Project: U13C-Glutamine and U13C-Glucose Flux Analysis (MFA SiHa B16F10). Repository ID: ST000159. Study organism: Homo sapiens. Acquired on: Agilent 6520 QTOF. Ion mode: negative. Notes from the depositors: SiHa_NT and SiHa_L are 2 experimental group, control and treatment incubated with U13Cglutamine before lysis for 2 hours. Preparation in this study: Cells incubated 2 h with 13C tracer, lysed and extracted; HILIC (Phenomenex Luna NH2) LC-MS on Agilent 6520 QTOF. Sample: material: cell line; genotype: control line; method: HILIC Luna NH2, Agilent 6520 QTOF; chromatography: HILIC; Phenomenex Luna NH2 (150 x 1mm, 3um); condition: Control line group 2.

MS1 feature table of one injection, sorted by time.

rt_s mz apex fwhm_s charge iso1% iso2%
331 350.090 1.8e3 25 - - -
331 287.103 1.3e3 44 - - -
332 824.580 2.1e3 44 - - -
332 223.042 1.3e3 21 - - -
332 222.022 1.0e3 16 - - -
333 323.109 1.5e3 21 - - -
333 599.306 1.4e3 5 1 53 -
333 216.039 9.4e2 7 - - -
334 371.113 2.4e3 20 - - -
334 390.166 1.9e3 6 - - -
334 376.170 1.6e3 16 - - -
334 372.113 1.5e3 7 - - -
334 233.087 1.4e3 7 - - -
334 294.113 1.3e3 15 - - -
334 118.041 9.9e2 31 - - -
335 171.101 2.7e3 52 - - -
335 825.584 1.4e3 40 - - -
335 546.134 1.1e3 13 - - -
335 299.068 1.1e3 8 - - -
335 230.046 1.0e3 26 - - -
336 844.583 1.2e3 54 - - -
337 599.314 1.5e3 4 - - -
338 239.023 3.0e3 60 - - -
338 502.197 1.1e3 10 - - -
339 287.100 1.2e3 19 - - -
340 850.595 2.2e3 90 - - -
341 125.022 2.1e3 74 - - -
341 408.160 1.5e3 28 - - -
341 390.175 1.3e3 18 - - -
342 217.028 2.9e3 54 - - -
342 209.068 9.9e2 7 - - -
343 115.044 2.1e3 43 - - -
343 851.597 1.4e3 63 - - -
344 408.155 1.6e3 16 - - -
344 329.100 1.6e3 10 - - -
344 564.215 1.4e3 41 - - -
344 233.090 1.3e3 31 - - -
344 662.230 1.2e3 60 - - -
345 225.069 1.4e3 11 - - -
345 805.581 1.3e3 61 - - -
345 366.110 1.1e3 9 - - -
346 436.159 1.9e3 45 - - -
347 753.543 2.3e3 72 - - -
348 334.131 1.8e3 17 - - -
348 291.103 1.2e3 24 - - -
348 156.944 1.0e3 15 - - -
348 352.855 9.8e2 45 - - -
349 174.956 1.5e3 51 - - -
350 804.575 2.2e3 57 - - -
350 371.112 1.9e3 10 - - -
350 192.059 1.4e3 11 - - -
350 222.020 1.0e3 11 - - -
351 345.095 2.5e3 8 - - -
351 344.129 2.0e3 9 - - -
351 827.590 1.6e3 30 - - -
351 830.588 1.3e3 9 - - -
351 320.123 1.1e3 22 - - -
351 867.592 1.1e3 8 - - -
351 442.147 9.5e2 19 - - -
352 752.538 3.1e3 70 - - -
352 256.095 2.5e3 23 - - -
353 468.156 1.5e3 50 - - -
353 432.146 1.3e3 27 - - -
354 807.579 1.5e3 50 - - -
355 389.130 2.1e3 20 - - -
355 428.106 9.9e2 12 - - -
356 186.974 1.1e3 67 - - -
356 600.311 9.5e2 30 - - -
357 806.563 1.2e3 20 - - -
357 831.593 1.2e3 49 - - -
357 225.075 1.1e3 12 - - -
358 826.591 2.9e3 61 1 65 58
358 197.021 1.9e3 25 - - -
359 229.135 2.7e3 8 1 22 -
359 371.119 1.9e3 14 - - -
359 372.110 1.3e3 11 - - -
359 868.599 1.2e3 47 - - -
360 546.130 1.1e3 31 - - -
361 115.070 1.0e3 10 - - -
361 176.983 9.9e2 31 - - -
361 320.130 9.8e2 8 - - -
362 776.564 2.4e3 68 - - -
362 168.042 1.2e3 20 - - -
363 778.559 2.0e3 68 - - -
363 829.597 1.6e3 50 - - -
364 853.609 2.1e3 46 - - -
364 156.943 1.1e3 8 - - -
365 345.086 2.6e3 11 - - -
365 430.057 1.4e3 9 - - -
366 289.061 2.0e3 6 - - -
366 310.120 9.6e2 10 - - -
366 832.582 9.5e2 45 - - -
367 806.989 3.4e3 10 - - -
367 247.045 2.0e3 17 - - -
367 691.974 1.4e3 11 - - -
368 331.266 1.9e3 213 - - -
368 212.079 1.1e3 13 - - -
369 852.607 3.4e3 51 - - -
369 171.136 1.6e3 36 - - -
369 376.175 9.7e2 8 - - -
369 857.608 9.4e2 26 - - -
370 345.090 3.0e3 10 - - -
370 830.594 1.7e3 52 - - -
370 391.127 1.4e3 17 - - -
371 141.017 2.6e3 141 - - -
371 176.983 1.4e3 115 - - -
371 833.601 1.1e3 31 - - -
372 833.596 1.2e3 31 - - -
372 233.046 1.1e3 22 - - -
372 272.101 1.1e3 12 - - -
373 599.313 2.5e3 52 - - -
373 760.533 1.1e3 53 - - -
374 221.050 3.1e3 22 - - -
374 854.599 1.9e3 50 - - -
374 855.610 1.8e3 39 1 55 -
374 779.563 1.5e3 62 - - -
374 792.560 1.3e3 15 - - -
374 285.045 1.3e3 25 - - -
375 329.097 1.1e3 22 - - -
375 728.529 9.5e2 25 - - -
376 181.061 9.7e2 16 - - -
377 442.136 1.8e3 35 - - -
377 295.084 1.2e3 27 - - -
377 192.987 1.0e3 74 - - -
377 413.166 9.9e2 52 - - -
378 392.290 1.0e3 118 - - -
379 259.106 1.8e3 71 - - -
379 209.068 1.1e3 28 - - -
379 291.099 9.8e2 10 - - -
379 244.085 9.7e2 17 - - -
380 125.005 1.3e3 25 - - -
380 388.815 1.2e3 57 - - -
380 146.080 9.9e2 99 - - -
382 243.082 2.0e3 95 - - -
382 885.551 1.1e3 35 - - -
382 802.589 1.1e3 52 - - -
382 200.032 1.0e3 72 - - -
382 737.534 9.7e2 18 - - -
383 194.939 1.4e3 39 - - -
383 258.921 1.2e3 122 - - -
384 355.096 2.1e3 48 - - -
384 115.041 1.4e3 40 - - -
384 870.595 1.0e3 40 - - -
384 850.591 1.0e3 8 - - -
386 227.203 1.7e3 10 - - -
386 229.093 1.5e3 32 - - -
386 367.243 1.4e3 47 - - -
386 334.138 1.1e3 29 - - -
386 229.134 1.1e3 19 - - -
387 391.123 2.0e3 43 - - -
387 165.069 1.5e3 8 - - -
387 635.206 1.5e3 35 - - -
387 241.071 1.0e3 29 - - -
387 294.079 9.7e2 11 - - -
388 197.021 2.7e3 74 - - -
388 325.032 1.3e3 44 - - -
388 637.206 1.1e3 43 - - -
389 737.531 1.2e3 37 - - -
390 116.962 1.6e3 99 - - -
390 125.002 1.3e3 42 - - -
390 331.119 9.6e2 22 - - -
391 292.073 2.0e3 87 - - -
391 373.160 1.4e3 5 - - -
391 336.898 1.2e3 98 - - -
392 326.031 1.9e3 5 - - -
392 519.111 1.1e3 38 1 42 -
393 345.130 2.4e3 28 - - -
393 430.062 2.2e3 79 - - -
393 736.528 2.1e3 59 - - -
393 329.092 1.9e3 6 - - -
393 435.082 1.3e3 5 - - -
393 435.156 1.1e3 29 - - -
394 223.049 1.8e3 45 - - -
394 599.306 1.2e3 6 - - -
394 804.587 1.1e3 20 - - -
394 261.060 1.1e3 8 - - -
394 272.100 1.0e3 10 - - -
395 289.062 2.1e3 36 - - -
395 335.138 1.1e3 67 - - -
396 155.946 1.8e3 130 - - -
396 233.047 1.3e3 6 - - -
396 194.936 1.2e3 16 - - -
396 168.041 1.2e3 72 - - -
397 796.577 1.6e3 49 - - -
398 762.551 1.3e3 71 - - -
398 798.579 1.2e3 27 - - -
398 343.097 1.1e3 7 - - -
398 390.814 1.0e3 27 - - -
399 443.130 2.0e3 47 - - -
399 173.098 1.5e3 31 - - -
399 182.047 9.6e2 8 - - -
400 431.117 1.5e3 63 - - -
401 432.145 2.5e3 81 1 43 -
401 348.152 2.0e3 59 - - -
401 243.178 1.4e3 28 - - -
401 353.085 1.1e3 32 - - -
401 253.018 1.1e3 91 - - -
401 274.053 1.0e3 64 - - -
402 794.560 2.9e3 60 - - -
402 355.094 2.4e3 49 - - -
402 249.029 2.2e3 18 - - -
402 173.102 1.3e3 6 - - -
403 428.110 1.8e3 53 - - -
403 244.085 1.2e3 25 - - -
404 171.100 1.0e3 21 - - -
404 131.073 1.0e3 10 - - -
405 795.574 2.7e3 51 - - -
405 174.055 2.3e3 93 - - -
405 372.064 1.3e3 23 - - -
406 797.575 1.6e3 36 - - -
406 442.140 1.4e3 18 - - -
406 433.071 1.1e3 67 - - -
407 194.939 1.3e3 67 - - -
407 294.076 9.5e2 8 - - -
408 793.570 2.6e3 63 - - -
409 165.056 1.9e3 19 - - -
409 353.084 1.4e3 11 - - -
410 827.612 1.6e3 46 - - -
410 331.269 1.2e3 6 - - -
410 205.159 1.1e3 49 - - -
410 225.075 1.0e3 16 - - -
410 799.583 1.0e3 43 - - -
411 232.923 2.0e3 139 - - -
411 115.074 1.1e3 82 - - -
411 131.078 9.7e2 6 - - -
412 177.041 1.8e3 17 - - -
412 580.504 1.7e3 42 - - -
412 576.491 1.6e3 35 - - -
412 398.116 1.0e3 12 - - -
413 578.497 1.8e3 40 - - -
413 599.503 1.6e3 48 - - -
414 582.510 1.5e3 42 1 43 -
414 209.069 1.2e3 24 - - -
414 243.182 1.2e3 9 - - -
414 176.980 1.2e3 7 - - -
415 185.076 2.4e3 65 - - -
415 466.175 1.4e3 21 - - -
416 573.484 2.6e3 41 - - -
416 578.502 1.6e3 26 - - -
416 285.045 1.3e3 10 - - -
416 601.233 1.3e3 65 - - -
417 825.603 1.8e3 56 - - -
418 173.956 2.5e3 176 - - -
418 441.136 2.3e3 7 - - -
418 828.613 1.3e3 51 - - -
419 389.126 2.1e3 23 - - -
419 239.077 1.8e3 15 - - -
419 544.530 9.8e2 29 - - -
420 824.595 2.3e3 61 - - -
420 832.518 1.3e3 27 - - -
420 383.119 9.9e2 5 - - -
421 352.855 1.4e3 79 - - -
422 479.174 1.9e3 63 1 46 -
422 131.077 9.4e2 11 - - -
423 345.126 2.1e3 14 - - -
423 829.617 1.2e3 49 - - -
423 205.155 9.7e2 18 - - -
424 600.523 1.0e3 26 1 49 -
424 157.085 9.7e2 57 - - -
425 407.155 2.3e3 83 - - -
425 359.117 1.9e3 74 - - -
426 272.102 1.6e3 58 - - -
427 597.527 1.6e3 41 1 61 -
428 334.139 1.4e3 27 - - -
428 275.104 1.3e3 9 - - -
428 848.616 1.1e3 32 - - -
428 602.543 9.8e2 18 - - -
429 441.140 2.0e3 27 - - -
429 156.946 1.5e3 106 - - -
429 390.811 1.3e3 57 - - -
429 719.532 9.6e2 57 - - -
430 596.525 3.4e3 37 - - -
430 360.126 1.6e3 52 - - -
430 291.098 1.3e3 17 - - -
430 745.547 1.1e3 65 - - -
430 600.528 9.8e2 27 - - -
431 345.119 1.5e3 9 - - -
431 797.558 1.2e3 23 - - -
431 171.099 1.0e3 27 - - -
432 186.973 1.2e3 74 - - -
432 534.222 1.2e3 35 - - -
433 239.074 1.4e3 6 - - -
434 174.955 2.0e3 153 - - -
435 235.180 2.8e3 91 - - -
435 223.041 1.1e3 13 - - -
436 212.076 1.8e3 14 - - -
436 388.815 1.5e3 81 - - -
436 459.153 1.1e3 48 - - -
436 131.077 9.5e2 12 - - -
437 440.178 3.5e3 59 - - -
437 345.114 1.5e3 21 - - -
437 942.651 1.0e3 60 - - -
438 808.514 2.5e3 28 1 73 -
439 939.643 1.6e3 58 1 62 -
440 160.043 2.7e3 19 - - -
440 143.070 1.2e3 39 - - -
441 438.172 2.3e3 57 - - -
441 284.266 1.4e3 93 - - -
441 848.600 1.4e3 22 - - -
441 691.973 1.0e3 10 - - -
442 93.034 2.1e3 70 - - -
442 408.156 9.5e2 30 - - -
443 743.541 2.6e3 63 - - -
443 212.079 1.9e3 15 - - -
443 880.022 1.5e3 337 - - -
443 292.890 1.4e3 75 - - -
443 205.157 1.3e3 23 - - -
443 354.852 1.3e3 69 - - -
444 847.609 2.5e3 72 - - -
444 386.817 1.5e3 87 - - -
444 785.521 1.0e3 13 - - -
445 280.025 1.8e3 56 - - -
445 74.025 1.0e3 19 - - -
446 202.104 1.5e3 11 - - -
447 393.140 1.1e3 23 - - -
448 744.546 1.4e3 77 - - -
448 759.504 1.1e3 20 - - -
449 173.094 1.6e3 16 - - -
449 291.100 1.2e3 47 - - -
449 843.571 1.1e3 31 - - -
449 205.116 1.1e3 18 - - -
450 448.304 2.2e3 21 1 45 -
450 784.514 2.0e3 28 1 50 -
450 117.060 1.8e3 10 - - -
450 286.101 1.5e3 80 - - -
450 849.600 1.2e3 52 - - -
450 480.174 9.7e2 11 - - -
451 846.595 2.1e3 81 - - -
451 272.100 1.8e3 31 - - -
452 352.090 1.4e3 16 - - -
453 117.057 1.8e3 15 - - -
453 618.431 1.6e3 19 1 42 -
453 441.146 1.4e3 9 - - -
453 209.067 1.2e3 27 - - -
453 775.550 1.2e3 16 - - -
454 758.499 2.5e3 24 - - -
454 158.081 2.1e3 38 - - -
454 616.429 1.2e3 19 - - -
454 185.079 1.2e3 12 - - -
454 256.234 1.1e3 23 - - -
454 78.919 1.1e3 17 - - -
455 845.605 2.2e3 69 - - -
455 177.042 2.1e3 41 - - -
455 212.077 1.5e3 32 - - -
455 80.916 1.1e3 17 - - -
455 392.291 1.1e3 40 - - -
456 487.077 2.1e3 13 - - -
456 842.561 1.5e3 26 - - -
456 352.853 1.1e3 30 - - -
456 205.157 1.0e3 26 - - -
457 485.080 1.8e3 13 - - -
457 825.585 1.1e3 23 - - -
458 265.145 3.3e3 9 - - -
458 208.070 2.7e3 249 - - -
458 336.900 1.2e3 4 - - -
458 421.077 1.2e3 50 - - -
458 764.520 1.1e3 7 - - -
459 417.075 1.4e3 20 - - -
460 171.136 1.2e3 29 - - -
461 295.999 1.2e3 43 - - -
462 177.039 2.4e3 45 - - -
463 121.028 3.3e3 16 1 12 -
463 185.077 9.5e2 9 - - -
464 173.092 1.6e3 15 - - -
464 796.562 1.0e3 50 - - -
465 479.177 1.2e3 9 - - -
465 765.533 1.1e3 10 - - -
465 239.064 1.0e3 7 - - -
466 353.142 1.4e3 8 - - -
466 466.163 1.0e3 9 - - -
467 147.064 2.6e3 17 - - -
467 841.564 2.4e3 58 - - -
467 148.043 1.8e3 10 - - -
467 273.120 1.2e3 6 - - -
467 209.065 1.0e3 8 - - -
468 497.203 1.5e3 25 - - -
468 393.140 1.4e3 11 - - -
468 209.069 9.6e2 16 - - -
469 399.095 2.9e3 48 1 35 -
469 465.165 2.7e3 49 - - -
469 354.031 2.0e3 36 - - -
469 336.898 9.6e2 22 - - -
470 218.022 2.1e3 62 - - -
470 765.529 1.6e3 30 - - -
470 239.068 1.2e3 6 - - -
470 797.561 9.6e2 32 - - -
471 366.149 3.0e3 49 - - -
471 384.123 2.6e3 42 - - -
471 289.057 2.1e3 38 - - -
471 273.125 1.6e3 13 - - -
471 769.546 1.3e3 70 - - -
471 848.595 1.2e3 26 - - -
471 862.558 1.0e3 56 1 85 -
471 238.025 1.0e3 24 - - -
471 965.666 9.6e2 9 - - -
472 262.069 3.1e3 49 - - -
472 880.021 1.5e3 98 - - -
473 134.059 3.3e3 21 - - -
473 794.549 1.3e3 9 - - -
473 173.095 1.2e3 8 - - -
